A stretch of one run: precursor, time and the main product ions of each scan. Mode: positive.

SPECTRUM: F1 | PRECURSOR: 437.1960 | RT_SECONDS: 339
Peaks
mz: 123.041, int: 7;
mz: 123.080, int: 9;
mz: 137.054, int: 5;
mz: 139.010, int: 5;
mz: 151.112, int: 4;
mz: 157.017, int: 8;
mz: 173.133, int: 4;
mz: 175.036, int: 6;
mz: 187.147, int: 5;
mz: 193.083, int: 12;
mz: 195.097, int: 5;
mz: 225.069, int: 5;
mz: 303.119, int: 5;
mz: 437.193, int: 100

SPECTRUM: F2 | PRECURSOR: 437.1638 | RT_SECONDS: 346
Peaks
mz: 121.061, int: 7;
mz: 123.037, int: 6;
mz: 137.096, int: 7;
mz: 147.115, int: 10;
mz: 235.133, int: 6;
mz: 251.065, int: 8;
mz: 263.069, int: 62;
mz: 264.075, int: 17;
mz: 317.118, int: 35;
mz: 318.122, int: 7;
mz: 335.129, int: 9;
mz: 336.124, int: 10;
mz: 377.139, int: 100;
mz: 378.146, int: 25

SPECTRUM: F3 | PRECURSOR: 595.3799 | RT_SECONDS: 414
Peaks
mz: 97.064, int: 3;
mz: 123.042, int: 6;
mz: 165.052, int: 2;
mz: 177.091, int: 3;
mz: 179.107, int: 2;
mz: 181.081, int: 3;
mz: 193.083, int: 5;
mz: 209.077, int: 4;
mz: 237.108, int: 3;
mz: 239.126, int: 2;
mz: 293.173, int: 2;
mz: 323.147, int: 4;
mz: 593.326, int: 4;
mz: 595.379, int: 100

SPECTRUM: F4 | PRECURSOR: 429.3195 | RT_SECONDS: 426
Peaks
mz: 97.064, int: 8;
mz: 107.087, int: 11;
mz: 121.101, int: 13;
mz: 123.080, int: 9;
mz: 149.096, int: 10;
mz: 151.075, int: 9;
mz: 157.103, int: 8;
mz: 161.132, int: 8;
mz: 163.110, int: 9;
mz: 181.048, int: 16;
mz: 181.083, int: 11;
mz: 209.077, int: 9;
mz: 324.330, int: 21;
mz: 429.319, int: 100

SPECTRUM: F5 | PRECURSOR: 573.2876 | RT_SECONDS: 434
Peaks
mz: 97.062, int: 36;
mz: 123.042, int: 100;
mz: 137.056, int: 54;
mz: 163.075, int: 34;
mz: 165.050, int: 32;
mz: 181.083, int: 47;
mz: 183.062, int: 49;
mz: 195.096, int: 40;
mz: 223.095, int: 42;
mz: 235.129, int: 48;
mz: 237.110, int: 58;
mz: 253.104, int: 47;
mz: 311.148, int: 67;
mz: 323.140, int: 40

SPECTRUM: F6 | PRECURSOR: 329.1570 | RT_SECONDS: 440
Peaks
mz: 109.064, int: 7;
mz: 121.060, int: 8;
mz: 123.042, int: 10;
mz: 123.081, int: 6;
mz: 137.060, int: 6;
mz: 139.072, int: 6;
mz: 179.106, int: 7;
mz: 181.084, int: 7;
mz: 186.221, int: 43;
mz: 187.227, int: 11;
mz: 255.120, int: 12;
mz: 326.379, int: 68;
mz: 327.138, int: 7;
mz: 327.382, int: 100

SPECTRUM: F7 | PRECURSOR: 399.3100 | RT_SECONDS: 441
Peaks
mz: 95.084, int: 6;
mz: 107.084, int: 5;
mz: 113.058, int: 4;
mz: 123.041, int: 12;
mz: 123.080, int: 6;
mz: 123.115, int: 4;
mz: 137.056, int: 5;
mz: 165.054, int: 5;
mz: 167.144, int: 6;
mz: 209.079, int: 13;
mz: 211.093, int: 4;
mz: 237.108, int: 11;
mz: 267.119, int: 5;
mz: 399.308, int: 100

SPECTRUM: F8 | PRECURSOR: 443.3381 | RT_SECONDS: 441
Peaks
mz: 95.086, int: 6;
mz: 107.086, int: 7;
mz: 109.101, int: 4;
mz: 119.085, int: 4;
mz: 121.103, int: 4;
mz: 123.040, int: 5;
mz: 123.115, int: 4;
mz: 145.097, int: 5;
mz: 153.054, int: 5;
mz: 153.091, int: 5;
mz: 177.088, int: 4;
mz: 181.087, int: 7;
mz: 201.167, int: 4;
mz: 443.334, int: 100

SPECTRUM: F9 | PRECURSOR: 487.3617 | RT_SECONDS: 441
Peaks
mz: 97.066, int: 5;
mz: 123.043, int: 9;
mz: 123.079, int: 6;
mz: 137.058, int: 11;
mz: 173.132, int: 6;
mz: 179.105, int: 8;
mz: 181.085, int: 8;
mz: 197.078, int: 7;
mz: 209.080, int: 9;
mz: 221.112, int: 6;
mz: 237.113, int: 4;
mz: 281.134, int: 5;
mz: 485.365, int: 6;
mz: 487.358, int: 100

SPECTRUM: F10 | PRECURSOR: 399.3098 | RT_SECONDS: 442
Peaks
mz: 99.042, int: 6;
mz: 109.063, int: 6;
mz: 123.040, int: 7;
mz: 123.082, int: 7;
mz: 137.059, int: 8;
mz: 153.090, int: 6;
mz: 193.086, int: 8;
mz: 195.098, int: 8;
mz: 197.080, int: 7;
mz: 209.077, int: 7;
mz: 237.112, int: 7;
mz: 255.210, int: 11;
mz: 273.221, int: 10;
mz: 399.307, int: 100

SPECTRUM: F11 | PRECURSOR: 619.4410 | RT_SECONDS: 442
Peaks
mz: 289.944, int: 10;
mz: 329.156, int: 4;
mz: 331.954, int: 12;
mz: 393.973, int: 19;
mz: 413.980, int: 16;
mz: 415.973, int: 14;
mz: 455.983, int: 15;
mz: 457.980, int: 5;
mz: 475.993, int: 21;
mz: 477.989, int: 31;
mz: 540.006, int: 84;
mz: 541.016, int: 6;
mz: 558.016, int: 28;
mz: 619.441, int: 100

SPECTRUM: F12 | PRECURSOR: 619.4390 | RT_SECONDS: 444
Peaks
mz: 289.941, int: 5;
mz: 331.955, int: 14;
mz: 351.958, int: 7;
mz: 393.971, int: 18;
mz: 413.977, int: 12;
mz: 415.972, int: 8;
mz: 455.987, int: 17;
mz: 457.980, int: 7;
mz: 475.995, int: 22;
mz: 477.989, int: 36;
mz: 540.006, int: 90;
mz: 541.012, int: 9;
mz: 558.017, int: 25;
mz: 619.440, int: 100

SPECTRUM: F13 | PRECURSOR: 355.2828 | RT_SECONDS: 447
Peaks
mz: 93.069, int: 6;
mz: 95.085, int: 7;
mz: 97.064, int: 5;
mz: 101.059, int: 8;
mz: 107.086, int: 9;
mz: 123.040, int: 7;
mz: 137.056, int: 5;
mz: 145.105, int: 5;
mz: 165.054, int: 9;
mz: 167.068, int: 5;
mz: 181.079, int: 6;
mz: 209.077, int: 7;
mz: 223.095, int: 13;
mz: 355.281, int: 100

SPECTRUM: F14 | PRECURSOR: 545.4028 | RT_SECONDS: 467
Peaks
mz: 99.044, int: 2;
mz: 123.040, int: 5;
mz: 165.054, int: 3;
mz: 195.097, int: 3;
mz: 197.076, int: 3;
mz: 209.078, int: 5;
mz: 210.081, int: 2;
mz: 223.093, int: 3;
mz: 237.111, int: 4;
mz: 255.122, int: 3;
mz: 256.123, int: 2;
mz: 267.115, int: 2;
mz: 295.146, int: 2;
mz: 545.403, int: 100

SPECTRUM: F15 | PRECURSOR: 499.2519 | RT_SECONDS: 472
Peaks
mz: 123.042, int: 57;
mz: 137.057, int: 47;
mz: 179.067, int: 43;
mz: 181.083, int: 67;
mz: 183.062, int: 41;
mz: 195.099, int: 64;
mz: 197.077, int: 57;
mz: 235.133, int: 39;
mz: 237.109, int: 77;
mz: 251.090, int: 47;
mz: 255.121, int: 50;
mz: 267.116, int: 49;
mz: 497.272, int: 100;
mz: 497.360, int: 63

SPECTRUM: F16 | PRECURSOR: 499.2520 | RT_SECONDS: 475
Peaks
mz: 123.041, int: 100;
mz: 137.059, int: 47;
mz: 177.089, int: 44;
mz: 179.068, int: 30;
mz: 181.083, int: 62;
mz: 197.080, int: 40;
mz: 209.078, int: 38;
mz: 223.096, int: 31;
mz: 235.129, int: 32;
mz: 237.109, int: 47;
mz: 253.140, int: 27;
mz: 255.122, int: 43;
mz: 497.277, int: 46;
mz: 497.366, int: 60

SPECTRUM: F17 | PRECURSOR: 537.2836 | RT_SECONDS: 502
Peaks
mz: 123.040, int: 14;
mz: 179.068, int: 9;
mz: 195.099, int: 6;
mz: 197.080, int: 8;
mz: 209.077, int: 7;
mz: 237.109, int: 11;
mz: 255.119, int: 8;
mz: 349.202, int: 6;
mz: 476.251, int: 7;
mz: 507.271, int: 6;
mz: 508.247, int: 6;
mz: 509.293, int: 9;
mz: 535.272, int: 98;
mz: 537.285, int: 100

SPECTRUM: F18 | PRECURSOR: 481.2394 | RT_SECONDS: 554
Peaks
mz: 109.101, int: 37;
mz: 123.042, int: 100;
mz: 137.057, int: 42;
mz: 149.134, int: 38;
mz: 177.090, int: 39;
mz: 181.083, int: 62;
mz: 193.084, int: 44;
mz: 209.079, int: 38;
mz: 235.130, int: 64;
mz: 237.111, int: 62;
mz: 295.148, int: 49;
mz: 351.173, int: 42;
mz: 479.266, int: 38;
mz: 481.247, int: 51

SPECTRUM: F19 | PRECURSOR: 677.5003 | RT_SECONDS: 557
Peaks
mz: 123.041, int: 9;
mz: 181.083, int: 6;
mz: 193.081, int: 4;
mz: 197.078, int: 7;
mz: 209.080, int: 5;
mz: 211.094, int: 5;
mz: 237.113, int: 6;
mz: 329.160, int: 6;
mz: 338.342, int: 6;
mz: 536.507, int: 10;
mz: 536.537, int: 9;
mz: 538.519, int: 13;
mz: 550.520, int: 6;
mz: 677.495, int: 100

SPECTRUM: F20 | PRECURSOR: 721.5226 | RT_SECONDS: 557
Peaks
mz: 123.041, int: 10;
mz: 137.057, int: 7;
mz: 181.083, int: 8;
mz: 197.078, int: 6;
mz: 209.079, int: 8;
mz: 237.109, int: 9;
mz: 255.119, int: 9;
mz: 323.147, int: 4;
mz: 329.157, int: 4;
mz: 341.155, int: 4;
mz: 385.184, int: 4;
mz: 719.483, int: 5;
mz: 719.542, int: 4;
mz: 721.523, int: 100

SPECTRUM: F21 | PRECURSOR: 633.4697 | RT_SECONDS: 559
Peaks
mz: 123.042, int: 10;
mz: 137.056, int: 6;
mz: 181.084, int: 7;
mz: 193.083, int: 5;
mz: 197.078, int: 5;
mz: 209.077, int: 3;
mz: 223.093, int: 3;
mz: 237.112, int: 4;
mz: 253.141, int: 4;
mz: 255.124, int: 8;
mz: 329.158, int: 8;
mz: 631.339, int: 3;
mz: 631.485, int: 7;
mz: 633.470, int: 100

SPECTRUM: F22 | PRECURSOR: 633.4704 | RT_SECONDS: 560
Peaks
mz: 123.041, int: 9;
mz: 137.057, int: 7;
mz: 181.083, int: 10;
mz: 193.083, int: 4;
mz: 195.100, int: 6;
mz: 197.078, int: 5;
mz: 237.109, int: 6;
mz: 255.122, int: 4;
mz: 295.150, int: 6;
mz: 311.152, int: 4;
mz: 329.160, int: 6;
mz: 631.449, int: 4;
mz: 631.498, int: 6;
mz: 633.470, int: 100

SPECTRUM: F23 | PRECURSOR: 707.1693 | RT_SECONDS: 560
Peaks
mz: 123.042, int: 12;
mz: 137.057, int: 10;
mz: 181.085, int: 9;
mz: 193.083, int: 10;
mz: 195.095, int: 9;
mz: 197.078, int: 8;
mz: 211.095, int: 7;
mz: 223.096, int: 8;
mz: 237.111, int: 13;
mz: 255.119, int: 9;
mz: 329.158, int: 9;
mz: 385.183, int: 7;
mz: 705.512, int: 15;
mz: 707.169, int: 100

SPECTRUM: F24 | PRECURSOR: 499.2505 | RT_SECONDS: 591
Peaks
mz: 123.042, int: 100;
mz: 137.057, int: 29;
mz: 181.083, int: 58;
mz: 183.062, int: 27;
mz: 193.084, int: 28;
mz: 195.099, int: 34;
mz: 197.078, int: 37;
mz: 209.078, int: 37;
mz: 223.093, int: 25;
mz: 235.128, int: 29;
mz: 237.109, int: 56;
mz: 253.104, int: 26;
mz: 255.120, int: 40;
mz: 295.154, int: 29

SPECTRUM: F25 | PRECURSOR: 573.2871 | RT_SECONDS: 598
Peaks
mz: 121.064, int: 30;
mz: 123.041, int: 100;
mz: 137.056, int: 44;
mz: 181.084, int: 82;
mz: 193.084, int: 33;
mz: 195.099, int: 62;
mz: 197.079, int: 61;
mz: 209.078, int: 37;
mz: 211.094, int: 29;
mz: 237.110, int: 29;
mz: 255.122, int: 43;
mz: 295.154, int: 36;
mz: 311.146, int: 32;
mz: 329.159, int: 48

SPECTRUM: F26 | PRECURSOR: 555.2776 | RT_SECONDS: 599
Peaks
mz: 123.041, int: 100;
mz: 137.058, int: 24;
mz: 179.068, int: 31;
mz: 181.084, int: 56;
mz: 193.085, int: 32;
mz: 195.101, int: 38;
mz: 197.077, int: 34;
mz: 209.079, int: 33;
mz: 223.094, int: 29;
mz: 235.131, int: 35;
mz: 237.111, int: 52;
mz: 267.120, int: 32;
mz: 295.150, int: 31;
mz: 311.146, int: 34

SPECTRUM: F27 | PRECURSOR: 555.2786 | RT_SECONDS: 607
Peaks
mz: 123.041, int: 100;
mz: 137.056, int: 42;
mz: 179.068, int: 37;
mz: 181.084, int: 77;
mz: 193.084, int: 34;
mz: 197.077, int: 36;
mz: 209.076, int: 28;
mz: 223.094, int: 36;
mz: 235.130, int: 24;
mz: 237.109, int: 53;
mz: 251.124, int: 31;
mz: 267.121, int: 34;
mz: 295.153, int: 35;
mz: 311.148, int: 27

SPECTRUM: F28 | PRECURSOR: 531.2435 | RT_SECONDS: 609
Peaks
mz: 123.041, int: 100;
mz: 137.056, int: 39;
mz: 165.052, int: 28;
mz: 179.067, int: 28;
mz: 181.083, int: 45;
mz: 195.101, int: 41;
mz: 197.077, int: 36;
mz: 209.079, int: 29;
mz: 211.094, int: 28;
mz: 237.107, int: 32;
mz: 255.121, int: 61;
mz: 267.120, int: 29;
mz: 529.402, int: 29;
mz: 529.456, int: 28

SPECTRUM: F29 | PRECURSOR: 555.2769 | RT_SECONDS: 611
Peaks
mz: 123.041, int: 100;
mz: 137.058, int: 48;
mz: 179.068, int: 33;
mz: 181.083, int: 57;
mz: 193.083, int: 41;
mz: 197.078, int: 32;
mz: 209.078, int: 39;
mz: 223.096, int: 29;
mz: 237.109, int: 67;
mz: 251.125, int: 38;
mz: 253.105, int: 38;
mz: 279.123, int: 29;
mz: 295.153, int: 49;
mz: 311.145, int: 34

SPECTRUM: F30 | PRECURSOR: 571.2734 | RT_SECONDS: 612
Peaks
mz: 121.064, int: 37;
mz: 123.042, int: 100;
mz: 137.057, int: 83;
mz: 181.084, int: 75;
mz: 195.100, int: 73;
mz: 197.079, int: 58;
mz: 209.079, int: 47;
mz: 237.110, int: 57;
mz: 251.124, int: 40;
mz: 253.104, int: 41;
mz: 295.150, int: 46;
mz: 311.147, int: 45;
mz: 313.160, int: 35;
mz: 329.158, int: 38

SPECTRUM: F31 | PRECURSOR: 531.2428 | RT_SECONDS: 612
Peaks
mz: 121.062, int: 23;
mz: 123.042, int: 100;
mz: 137.057, int: 65;
mz: 181.084, int: 39;
mz: 195.100, int: 30;
mz: 197.077, int: 55;
mz: 209.078, int: 37;
mz: 211.093, int: 30;
mz: 253.106, int: 28;
mz: 255.122, int: 38;
mz: 267.120, int: 30;
mz: 529.289, int: 28;
mz: 529.352, int: 26;
mz: 529.461, int: 26

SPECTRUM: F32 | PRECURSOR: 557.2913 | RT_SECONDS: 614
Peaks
mz: 123.042, int: 100;
mz: 137.057, int: 63;
mz: 181.084, int: 83;
mz: 195.099, int: 63;
mz: 197.077, int: 49;
mz: 209.077, int: 40;
mz: 223.095, int: 53;
mz: 235.131, int: 34;
mz: 237.109, int: 67;
mz: 251.123, int: 36;
mz: 255.119, int: 37;
mz: 267.122, int: 31;
mz: 295.152, int: 53;
mz: 311.145, int: 37

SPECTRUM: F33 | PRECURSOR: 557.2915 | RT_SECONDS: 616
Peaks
mz: 123.042, int: 100;
mz: 137.055, int: 34;
mz: 181.084, int: 73;
mz: 193.083, int: 50;
mz: 195.099, int: 58;
mz: 197.079, int: 56;
mz: 209.078, int: 45;
mz: 223.094, int: 36;
mz: 235.129, int: 24;
mz: 237.110, int: 74;
mz: 255.120, int: 55;
mz: 267.118, int: 27;
mz: 293.137, int: 23;
mz: 295.153, int: 46

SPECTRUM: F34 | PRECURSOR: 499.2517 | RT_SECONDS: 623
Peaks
mz: 123.042, int: 100;
mz: 137.056, int: 51;
mz: 179.068, int: 40;
mz: 181.083, int: 78;
mz: 193.084, int: 37;
mz: 195.099, int: 48;
mz: 197.079, int: 40;
mz: 209.079, int: 37;
mz: 223.094, int: 43;
mz: 235.132, int: 35;
mz: 237.109, int: 90;
mz: 255.120, int: 39;
mz: 295.151, int: 40;
mz: 497.269, int: 35

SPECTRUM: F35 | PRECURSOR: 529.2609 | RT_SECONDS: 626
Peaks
mz: 121.061, int: 26;
mz: 123.042, int: 100;
mz: 137.058, int: 49;
mz: 181.083, int: 70;
mz: 193.081, int: 25;
mz: 195.100, int: 34;
mz: 197.079, int: 54;
mz: 209.079, int: 59;
mz: 211.093, int: 42;
mz: 223.093, int: 33;
mz: 237.112, int: 28;
mz: 255.121, int: 27;
mz: 267.119, int: 37;
mz: 529.265, int: 28

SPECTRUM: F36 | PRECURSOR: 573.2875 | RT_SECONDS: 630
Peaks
mz: 123.042, int: 100;
mz: 137.058, int: 57;
mz: 179.069, int: 31;
mz: 181.084, int: 69;
mz: 195.100, int: 42;
mz: 197.079, int: 48;
mz: 209.077, int: 37;
mz: 237.109, int: 43;
mz: 251.124, int: 31;
mz: 255.120, int: 36;
mz: 295.154, int: 31;
mz: 311.149, int: 28;
mz: 329.156, int: 40;
mz: 571.501, int: 45

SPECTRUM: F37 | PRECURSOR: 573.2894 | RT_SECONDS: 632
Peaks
mz: 123.042, int: 100;
mz: 137.058, int: 48;
mz: 181.084, int: 48;
mz: 195.100, int: 32;
mz: 197.077, int: 56;
mz: 209.080, int: 31;
mz: 223.094, int: 28;
mz: 237.111, int: 54;
mz: 239.088, int: 29;
mz: 255.120, int: 34;
mz: 295.152, int: 41;
mz: 311.145, int: 32;
mz: 329.159, int: 42;
mz: 571.501, int: 36

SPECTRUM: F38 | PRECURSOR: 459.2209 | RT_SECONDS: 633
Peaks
mz: 121.063, int: 20;
mz: 123.042, int: 100;
mz: 137.057, int: 53;
mz: 138.063, int: 26;
mz: 165.053, int: 25;
mz: 181.081, int: 38;
mz: 183.063, int: 61;
mz: 193.082, int: 22;
mz: 197.077, int: 28;
mz: 237.110, int: 37;
mz: 255.121, int: 68;
mz: 269.135, int: 41;
mz: 295.153, int: 21;
mz: 329.157, int: 37

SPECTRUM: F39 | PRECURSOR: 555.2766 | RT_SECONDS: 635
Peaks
mz: 123.041, int: 93;
mz: 137.058, int: 42;
mz: 163.073, int: 33;
mz: 179.069, int: 34;
mz: 181.084, int: 100;
mz: 195.097, int: 65;
mz: 197.078, int: 56;
mz: 209.080, int: 45;
mz: 223.095, int: 33;
mz: 235.131, int: 42;
mz: 237.109, int: 57;
mz: 255.118, int: 40;
mz: 295.151, int: 51;
mz: 555.274, int: 35

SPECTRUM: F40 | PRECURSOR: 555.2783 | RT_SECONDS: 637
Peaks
mz: 123.042, int: 100;
mz: 137.058, int: 50;
mz: 181.083, int: 75;
mz: 193.083, int: 25;
mz: 195.098, int: 43;
mz: 209.078, int: 31;
mz: 223.094, int: 30;
mz: 237.109, int: 67;
mz: 251.125, int: 27;
mz: 267.119, int: 30;
mz: 295.150, int: 39;
mz: 309.131, int: 24;
mz: 311.147, int: 26;
mz: 553.301, int: 27

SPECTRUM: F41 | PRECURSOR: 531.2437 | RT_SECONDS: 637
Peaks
mz: 121.062, int: 22;
mz: 123.042, int: 100;
mz: 137.058, int: 57;
mz: 165.054, int: 22;
mz: 179.068, int: 28;
mz: 181.083, int: 40;
mz: 193.082, int: 26;
mz: 195.099, int: 26;
mz: 197.078, int: 39;
mz: 209.078, int: 53;
mz: 211.094, int: 27;
mz: 237.110, int: 24;
mz: 255.120, int: 54;
mz: 267.121, int: 31

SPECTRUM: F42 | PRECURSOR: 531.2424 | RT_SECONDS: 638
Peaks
mz: 123.041, int: 100;
mz: 137.057, int: 56;
mz: 181.083, int: 77;
mz: 195.099, int: 41;
mz: 197.078, int: 53;
mz: 209.078, int: 35;
mz: 211.095, int: 26;
mz: 237.110, int: 31;
mz: 251.126, int: 28;
mz: 255.120, int: 40;
mz: 271.115, int: 25;
mz: 295.151, int: 24;
mz: 529.259, int: 24;
mz: 529.458, int: 25

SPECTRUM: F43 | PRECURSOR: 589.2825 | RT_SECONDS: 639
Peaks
mz: 123.041, int: 100;
mz: 137.057, int: 77;
mz: 179.067, int: 34;
mz: 181.082, int: 63;
mz: 195.099, int: 40;
mz: 197.078, int: 52;
mz: 209.077, int: 36;
mz: 211.094, int: 49;
mz: 223.094, int: 32;
mz: 237.110, int: 53;
mz: 251.127, int: 32;
mz: 255.120, int: 37;
mz: 267.118, int: 29;
mz: 329.154, int: 64

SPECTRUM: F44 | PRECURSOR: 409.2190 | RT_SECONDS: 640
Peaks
mz: 123.042, int: 55;
mz: 163.072, int: 31;
mz: 179.068, int: 44;
mz: 179.105, int: 36;
mz: 193.083, int: 26;
mz: 209.077, int: 28;
mz: 221.115, int: 34;
mz: 223.095, int: 28;
mz: 237.110, int: 100;
mz: 349.196, int: 38;
mz: 351.178, int: 39;
mz: 407.204, int: 45;
mz: 407.237, int: 27;
mz: 409.218, int: 53

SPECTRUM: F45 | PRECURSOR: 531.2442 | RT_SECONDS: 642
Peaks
mz: 123.042, int: 100;
mz: 137.057, int: 47;
mz: 165.051, int: 24;
mz: 179.068, int: 27;
mz: 181.082, int: 38;
mz: 193.083, int: 44;
mz: 195.099, int: 41;
mz: 197.078, int: 50;
mz: 209.079, int: 39;
mz: 211.093, int: 22;
mz: 237.111, int: 24;
mz: 255.121, int: 47;
mz: 267.123, int: 29;
mz: 269.137, int: 24

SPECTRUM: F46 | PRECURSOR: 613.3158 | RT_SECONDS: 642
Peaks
mz: 123.041, int: 100;
mz: 137.057, int: 54;
mz: 181.084, int: 63;
mz: 195.099, int: 40;
mz: 197.077, int: 38;
mz: 209.077, int: 36;
mz: 221.117, int: 36;
mz: 223.095, int: 35;
mz: 237.111, int: 42;
mz: 253.104, int: 37;
mz: 295.153, int: 47;
mz: 311.147, int: 47;
mz: 323.147, int: 36;
mz: 341.157, int: 34

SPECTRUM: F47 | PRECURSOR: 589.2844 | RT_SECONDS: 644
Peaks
mz: 123.042, int: 100;
mz: 137.057, int: 67;
mz: 181.084, int: 69;
mz: 193.083, int: 32;
mz: 195.100, int: 49;
mz: 197.079, int: 58;
mz: 209.077, int: 32;
mz: 211.092, int: 37;
mz: 237.110, int: 49;
mz: 255.119, int: 60;
mz: 267.119, int: 30;
mz: 311.148, int: 35;
mz: 329.158, int: 61;
mz: 587.457, int: 38

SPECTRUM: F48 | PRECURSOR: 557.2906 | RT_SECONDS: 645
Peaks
mz: 123.043, int: 100;
mz: 137.057, int: 35;
mz: 181.083, int: 71;
mz: 195.099, int: 45;
mz: 197.078, int: 44;
mz: 209.080, int: 31;
mz: 235.130, int: 29;
mz: 237.110, int: 56;
mz: 255.122, int: 32;
mz: 267.122, int: 28;
mz: 295.152, int: 33;
mz: 311.146, int: 33;
mz: 555.281, int: 28;
mz: 557.295, int: 31

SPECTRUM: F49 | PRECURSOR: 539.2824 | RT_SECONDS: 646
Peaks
mz: 123.042, int: 100;
mz: 137.058, int: 37;
mz: 177.088, int: 38;
mz: 179.068, int: 52;
mz: 181.085, int: 52;
mz: 193.084, int: 39;
mz: 195.100, int: 45;
mz: 209.078, int: 46;
mz: 237.110, int: 85;
mz: 277.141, int: 45;
mz: 293.135, int: 47;
mz: 295.151, int: 65;
mz: 351.178, int: 47;
mz: 537.261, int: 40

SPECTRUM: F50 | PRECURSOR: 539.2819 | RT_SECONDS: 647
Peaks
mz: 123.042, int: 100;
mz: 137.058, int: 47;
mz: 179.068, int: 32;
mz: 181.083, int: 71;
mz: 193.083, int: 42;
mz: 195.100, int: 54;
mz: 209.079, int: 34;
mz: 223.096, int: 34;
mz: 235.128, int: 47;
mz: 237.109, int: 70;
mz: 251.126, int: 33;
mz: 277.139, int: 31;
mz: 295.150, int: 74;
mz: 537.276, int: 33

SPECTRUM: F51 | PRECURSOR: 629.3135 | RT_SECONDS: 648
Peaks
mz: 123.042, int: 100;
mz: 137.057, int: 68;
mz: 181.083, int: 39;
mz: 183.062, int: 39;
mz: 195.100, int: 51;
mz: 197.079, int: 58;
mz: 209.077, int: 43;
mz: 237.110, int: 63;
mz: 255.120, int: 53;
mz: 267.121, int: 32;
mz: 295.151, int: 45;
mz: 313.161, int: 32;
mz: 323.147, int: 50;
mz: 329.157, int: 93

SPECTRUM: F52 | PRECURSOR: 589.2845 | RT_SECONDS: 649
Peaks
mz: 123.042, int: 100;
mz: 137.058, int: 67;
mz: 181.083, int: 58;
mz: 193.082, int: 27;
mz: 195.100, int: 52;
mz: 197.078, int: 46;
mz: 209.078, int: 34;
mz: 211.094, int: 28;
mz: 223.094, int: 24;
mz: 237.109, int: 54;
mz: 255.120, int: 49;
mz: 311.147, int: 31;
mz: 329.155, int: 51;
mz: 587.309, int: 27

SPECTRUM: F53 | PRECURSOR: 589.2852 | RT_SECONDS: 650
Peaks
mz: 123.042, int: 100;
mz: 137.057, int: 64;
mz: 181.083, int: 96;
mz: 193.083, int: 44;
mz: 195.099, int: 51;
mz: 197.079, int: 44;
mz: 209.079, int: 37;
mz: 211.094, int: 37;
mz: 237.112, int: 32;
mz: 251.127, int: 32;
mz: 255.121, int: 53;
mz: 311.148, int: 33;
mz: 329.159, int: 53;
mz: 587.307, int: 32

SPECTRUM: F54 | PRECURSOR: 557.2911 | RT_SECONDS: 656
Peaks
mz: 123.042, int: 100;
mz: 137.057, int: 43;
mz: 179.068, int: 33;
mz: 181.083, int: 100;
mz: 195.099, int: 56;
mz: 197.078, int: 38;
mz: 209.078, int: 33;
mz: 223.094, int: 36;
mz: 235.131, int: 33;
mz: 237.107, int: 59;
mz: 251.126, int: 57;
mz: 255.120, int: 33;
mz: 295.153, int: 58;
mz: 555.279, int: 31

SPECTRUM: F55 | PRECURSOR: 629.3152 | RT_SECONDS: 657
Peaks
mz: 123.042, int: 100;
mz: 137.058, int: 44;
mz: 181.083, int: 56;
mz: 193.085, int: 35;
mz: 195.098, int: 37;
mz: 197.080, int: 36;
mz: 209.078, int: 38;
mz: 237.111, int: 37;
mz: 255.120, int: 47;
mz: 267.122, int: 32;
mz: 295.152, int: 35;
mz: 311.145, int: 33;
mz: 329.157, int: 67;
mz: 341.157, int: 34

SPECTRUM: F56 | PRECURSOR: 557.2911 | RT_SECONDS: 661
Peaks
mz: 123.042, int: 100;
mz: 179.067, int: 40;
mz: 181.084, int: 88;
mz: 195.099, int: 46;
mz: 197.078, int: 48;
mz: 209.079, int: 36;
mz: 211.096, int: 34;
mz: 223.095, int: 34;
mz: 235.129, int: 44;
mz: 237.110, int: 53;
mz: 251.126, int: 35;
mz: 295.152, int: 47;
mz: 311.149, int: 42;
mz: 557.297, int: 31

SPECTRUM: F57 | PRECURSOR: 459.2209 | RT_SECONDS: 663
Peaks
mz: 121.063, int: 37;
mz: 123.042, int: 100;
mz: 137.058, int: 55;
mz: 165.052, int: 30;
mz: 181.084, int: 56;
mz: 183.062, int: 53;
mz: 193.083, int: 34;
mz: 197.079, int: 60;
mz: 237.110, int: 36;
mz: 253.140, int: 20;
mz: 255.120, int: 88;
mz: 269.136, int: 52;
mz: 329.156, int: 30;
mz: 459.225, int: 21

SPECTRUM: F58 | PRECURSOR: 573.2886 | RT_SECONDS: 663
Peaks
mz: 121.062, int: 27;
mz: 123.042, int: 100;
mz: 137.057, int: 42;
mz: 179.067, int: 27;
mz: 181.083, int: 62;
mz: 195.099, int: 52;
mz: 197.078, int: 46;
mz: 223.094, int: 33;
mz: 237.110, int: 56;
mz: 251.124, int: 27;
mz: 255.119, int: 51;
mz: 295.153, int: 35;
mz: 329.156, int: 50;
mz: 573.292, int: 29

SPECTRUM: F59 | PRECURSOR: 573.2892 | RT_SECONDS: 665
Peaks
mz: 123.042, int: 100;
mz: 137.057, int: 63;
mz: 181.084, int: 78;
mz: 193.083, int: 30;
mz: 195.099, int: 59;
mz: 197.079, int: 65;
mz: 237.111, int: 53;
mz: 251.125, int: 38;
mz: 253.107, int: 36;
mz: 255.119, int: 42;
mz: 269.137, int: 30;
mz: 295.152, int: 45;
mz: 311.146, int: 31;
mz: 329.156, int: 47

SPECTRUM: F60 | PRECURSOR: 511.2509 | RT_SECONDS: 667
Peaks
mz: 123.041, int: 100;
mz: 137.056, int: 42;
mz: 177.089, int: 38;
mz: 179.104, int: 38;
mz: 181.083, int: 77;
mz: 193.086, int: 43;
mz: 195.099, int: 34;
mz: 197.079, int: 43;
mz: 209.080, int: 67;
mz: 223.096, int: 41;
mz: 237.110, int: 76;
mz: 249.108, int: 46;
mz: 267.121, int: 50;
mz: 509.268, int: 51

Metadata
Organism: Ceratotherium simum simum
Acquired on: maXis
Preparation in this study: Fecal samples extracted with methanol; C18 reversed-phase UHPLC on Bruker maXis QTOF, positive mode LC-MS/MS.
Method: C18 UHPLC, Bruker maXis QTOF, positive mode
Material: feces
Extract: methanol
Title: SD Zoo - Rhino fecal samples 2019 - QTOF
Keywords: rhino, transition, fecal metabolome
Repository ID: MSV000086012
